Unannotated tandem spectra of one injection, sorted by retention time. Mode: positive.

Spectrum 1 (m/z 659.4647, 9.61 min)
mz: 100.0851; 185.1205; 264.8482; 273.2964; 302.0777; 313.3050; 323.2629; 325.0560; 439.1964; 495.2639; 551.3270; 569.4088; 607.3943; 659.4720
RelativeIntensity: 14; 13; 12; 12; 15; 13; 14; 12; 16; 77; 98; 12; 27; 100

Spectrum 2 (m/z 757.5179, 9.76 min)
mz: 101.0698; 117.0902; 175.1304; 184.0729; 187.1217; 215.1426; 244.1649; 270.7096; 273.1846; 287.1783; 308.1853; 451.2997; 590.4852; 757.5179
RelativeIntensity: 8; 23; 14; 100; 8; 15; 15; 8; 11; 10; 10; 8; 9; 24

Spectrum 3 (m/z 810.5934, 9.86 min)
mz: 82.1076; 86.0997; 146.9762; 184.0734; 186.0763; 200.1173; 285.0700; 423.2616; 588.9114; 625.5046; 627.5046; 749.5129; 808.5742; 810.5963
RelativeIntensity: 13; 13; 13; 100; 26; 16; 13; 14; 14; 32; 14; 31; 30; 24

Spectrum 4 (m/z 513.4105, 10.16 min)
mz: 87.0412; 156.0705; 198.9747; 256.2654; 309.0412; 313.3333; 325.8108; 336.8139; 347.1375; 349.2369; 381.7957; 400.8451; 509.7553; 513.4116
RelativeIntensity: 15; 15; 14; 13; 14; 20; 14; 13; 14; 14; 15; 20; 17; 100

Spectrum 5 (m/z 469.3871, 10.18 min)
mz: 133.0881; 162.9036; 233.0097; 241.2374; 270.2382; 284.8090; 308.2070; 384.0318; 399.8116; 425.2772; 451.3178; 466.3394; 467.5508; 469.3835
RelativeIntensity: 13; 12; 19; 13; 13; 14; 11; 12; 13; 13; 13; 11; 13; 100

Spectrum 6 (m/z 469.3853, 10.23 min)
mz: 119.0975; 124.0795; 152.0854; 227.2074; 278.1780; 284.7813; 299.1753; 343.2147; 346.9924; 377.9506; 380.1334; 387.3137; 467.2184; 469.3819
RelativeIntensity: 17; 13; 12; 16; 13; 14; 12; 12; 12; 13; 20; 11; 15; 100

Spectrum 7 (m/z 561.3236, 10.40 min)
mz: 90.9756; 176.0628; 184.8875; 231.1772; 266.9846; 303.2260; 313.9741; 319.2655; 399.2310; 520.9647; 558.4418; 559.3824; 559.5128; 561.3254
RelativeIntensity: 17; 16; 16; 16; 19; 17; 15; 16; 15; 16; 18; 52; 30; 100

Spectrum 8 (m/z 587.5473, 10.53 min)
mz: 101.1100; 127.1118; 161.0239; 190.9017; 216.9210; 323.1205; 329.1947; 333.1993; 341.7773; 364.9341; 421.2243; 461.2706; 499.4500; 587.5470
RelativeIntensity: 14; 16; 14; 14; 13; 15; 13; 18; 14; 14; 13; 14; 13; 100

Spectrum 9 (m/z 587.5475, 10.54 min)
mz: 117.9592; 181.9532; 226.9468; 242.9067; 350.9397; 409.1772; 422.2109; 423.2695; 473.8025; 526.3768; 565.8910; 567.3616; 583.9048; 587.5436
RelativeIntensity: 11; 11; 11; 12; 11; 16; 11; 11; 12; 11; 12; 11; 11; 100

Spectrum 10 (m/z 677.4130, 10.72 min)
mz: 90.9776; 186.1257; 226.9417; 252.0573; 275.1273; 345.0191; 370.9780; 374.3203; 384.1021; 570.5966; 573.3635; 632.4042; 675.4358; 677.4073
RelativeIntensity: 16; 22; 15; 16; 15; 15; 18; 15; 17; 15; 19; 21; 21; 100

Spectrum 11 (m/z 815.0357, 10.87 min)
mz: 87.0464; 145.0887; 200.1229; 203.1314; 206.1381; 214.1341; 229.1427; 258.1645; 316.7032; 341.1824; 592.3819; 812.0506; 812.5607; 815.0356
RelativeIntensity: 24; 12; 22; 29; 14; 12; 38; 28; 14; 12; 16; 21; 19; 100

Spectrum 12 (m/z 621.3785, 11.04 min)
mz: 111.1124; 190.0461; 251.0329; 258.0385; 264.1960; 300.8087; 313.1769; 314.1816; 428.9917; 553.3833; 554.3951; 573.3625; 574.3582; 619.3656
RelativeIntensity: 12; 12; 13; 16; 14; 13; 18; 22; 15; 36; 20; 21; 13; 100

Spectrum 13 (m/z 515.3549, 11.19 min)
mz: 135.0033; 146.9842; 162.0517; 171.0513; 181.9549; 184.9077; 197.1264; 255.1253; 387.1555; 394.8557; 399.8286; 457.3271; 513.4049; 515.3553
RelativeIntensity: 14; 15; 23; 15; 15; 23; 14; 13; 17; 14; 18; 17; 17; 100

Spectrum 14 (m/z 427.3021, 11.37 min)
mz: 90.9780; 122.9815; 158.9674; 176.0642; 252.8778; 382.3226; 383.2794; 385.0482; 390.2064; 391.3932; 423.6830; 425.2761; 425.3576; 427.3005
RelativeIntensity: 11; 8; 11; 9; 9; 10; 10; 10; 9; 9; 11; 9; 17; 100

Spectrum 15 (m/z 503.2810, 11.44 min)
mz: 82.9907; 162.9969; 179.1168; 184.8902; 190.9588; 198.8706; 228.9275; 283.0830; 319.0447; 437.1846; 455.8716; 457.4008; 458.2728; 503.2784
RelativeIntensity: 13; 12; 16; 14; 12; 15; 12; 13; 14; 12; 13; 14; 23; 100

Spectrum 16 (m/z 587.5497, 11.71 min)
mz: 90.9778; 135.0034; 148.9331; 158.9652; 216.9265; 226.9502; 251.0145; 312.8352; 358.1658; 369.9995; 406.9592; 418.9970; 421.0340; 587.5493
RelativeIntensity: 12; 12; 14; 11; 38; 34; 13; 12; 14; 13; 12; 13; 14; 100

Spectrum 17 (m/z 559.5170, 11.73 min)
mz: 90.9772; 156.8715; 162.0524; 173.0351; 216.9200; 226.9489; 284.8121; 286.9940; 288.8424; 369.8037; 429.3620; 515.3199; 557.4586; 559.5186
RelativeIntensity: 39; 14; 24; 15; 23; 33; 14; 16; 15; 15; 14; 15; 13; 100

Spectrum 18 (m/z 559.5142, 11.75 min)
mz: 80.9499; 90.9792; 135.0035; 148.9371; 158.9628; 197.0779; 214.9895; 263.8945; 284.8292; 515.3081; 516.3101; 531.6852; 557.4925; 559.5168
RelativeIntensity: 11; 11; 12; 11; 13; 11; 12; 11; 13; 16; 11; 11; 11; 100

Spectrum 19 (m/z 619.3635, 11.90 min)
mz: 158.9625; 160.0571; 182.9799; 216.9273; 218.9268; 265.1339; 313.1760; 353.2765; 385.0499; 573.3674; 585.0852; 616.5856; 617.4261; 619.3717
RelativeIntensity: 16; 14; 16; 14; 14; 17; 15; 14; 14; 16; 14; 16; 14; 100

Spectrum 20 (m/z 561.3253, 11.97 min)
mz: 90.9756; 134.0211; 158.9689; 164.9171; 171.0564; 179.1151; 184.9779; 225.1131; 243.9346; 310.3087; 557.1357; 559.3832; 559.5179; 561.3254
RelativeIntensity: 13; 14; 13; 13; 13; 14; 14; 13; 11; 12; 12; 80; 86; 100

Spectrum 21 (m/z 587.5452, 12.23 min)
mz: 90.9760; 158.9615; 162.0946; 163.0044; 181.9611; 195.0652; 203.0352; 208.9781; 213.0379; 254.9044; 257.2744; 381.8518; 387.0668; 587.5447
RelativeIntensity: 33; 17; 20; 19; 17; 24; 16; 20; 16; 18; 19; 17; 17; 100

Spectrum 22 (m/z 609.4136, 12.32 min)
mz: 132.9850; 135.0054; 175.0385; 178.9738; 226.9416; 267.0337; 282.2853; 304.9875; 313.2036; 327.3352; 339.0634; 357.9316; 561.8223; 609.4173
RelativeIntensity: 15; 13; 14; 13; 12; 13; 15; 20; 12; 13; 13; 12; 14; 100

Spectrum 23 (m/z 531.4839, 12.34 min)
mz: 90.9785; 100.0831; 135.0051; 140.9779; 158.9650; 162.0495; 200.9549; 200.9846; 242.8421; 326.7751; 361.8000; 496.3224; 516.0624; 531.4846
RelativeIntensity: 24; 14; 24; 11; 34; 17; 14; 12; 13; 17; 13; 11; 14; 100

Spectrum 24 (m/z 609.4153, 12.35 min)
mz: 200.9508; 204.9807; 253.7924; 269.9962; 270.8833; 330.2267; 375.2471; 405.9955; 407.8883; 425.3422; 441.0385; 444.9462; 606.3832; 609.4167
RelativeIntensity: 13; 12; 12; 15; 12; 14; 13; 14; 12; 12; 17; 15; 13; 100

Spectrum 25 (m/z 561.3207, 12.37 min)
mz: 135.0067; 198.0551; 226.1203; 281.2823; 348.9417; 395.2748; 405.0407; 416.7986; 420.3368; 457.2973; 515.3171; 559.3712; 559.5109; 561.3254
RelativeIntensity: 11; 10; 11; 9; 9; 10; 12; 12; 9; 19; 27; 80; 100; 51

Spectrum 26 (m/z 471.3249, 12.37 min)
mz: 90.9770; 135.0044; 194.9814; 206.8937; 216.0889; 267.9812; 322.2472; 411.1727; 425.3605; 426.2875; 427.3142; 469.2952; 469.3829; 471.3303
RelativeIntensity: 15; 14; 11; 8; 11; 11; 10; 9; 10; 9; 9; 8; 11; 100

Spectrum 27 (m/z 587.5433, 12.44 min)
mz: 87.9782; 90.9776; 158.9591; 162.9969; 192.9140; 217.0783; 226.8778; 257.0705; 260.0431; 283.9565; 289.9469; 329.1719; 341.0709; 587.5443
RelativeIntensity: 16; 17; 25; 15; 14; 16; 20; 15; 17; 15; 15; 14; 15; 100

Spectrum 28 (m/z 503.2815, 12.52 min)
mz: 80.9482; 184.8864; 185.8922; 199.0000; 252.8804; 261.0994; 265.1137; 309.0307; 457.2649; 458.2706; 467.8038; 487.3030; 501.3383; 503.2835
RelativeIntensity: 12; 13; 12; 10; 22; 11; 11; 10; 14; 15; 11; 10; 12; 100

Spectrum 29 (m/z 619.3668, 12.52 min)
mz: 80.9500; 87.9784; 107.9685; 152.1518; 162.9998; 241.1167; 403.3763; 490.0010; 515.3312; 588.3865; 615.3290; 616.5723; 617.4018; 619.3643
RelativeIntensity: 17; 15; 15; 14; 14; 14; 14; 15; 14; 14; 14; 17; 15; 100

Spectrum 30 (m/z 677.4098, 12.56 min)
mz: 154.0365; 220.9629; 221.9984; 227.9554; 238.9526; 240.2418; 288.0765; 306.9423; 314.2043; 522.0880; 553.3418; 640.3989; 675.4397; 677.4117
RelativeIntensity: 15; 15; 15; 14; 15; 15; 14; 15; 15; 15; 14; 16; 24; 100

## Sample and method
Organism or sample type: Mus musculus
Acquired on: maXis
Extract: ethanol-water (9:1)
Sex: female
Health: healthy
Genotype: specific pathogen free
Method: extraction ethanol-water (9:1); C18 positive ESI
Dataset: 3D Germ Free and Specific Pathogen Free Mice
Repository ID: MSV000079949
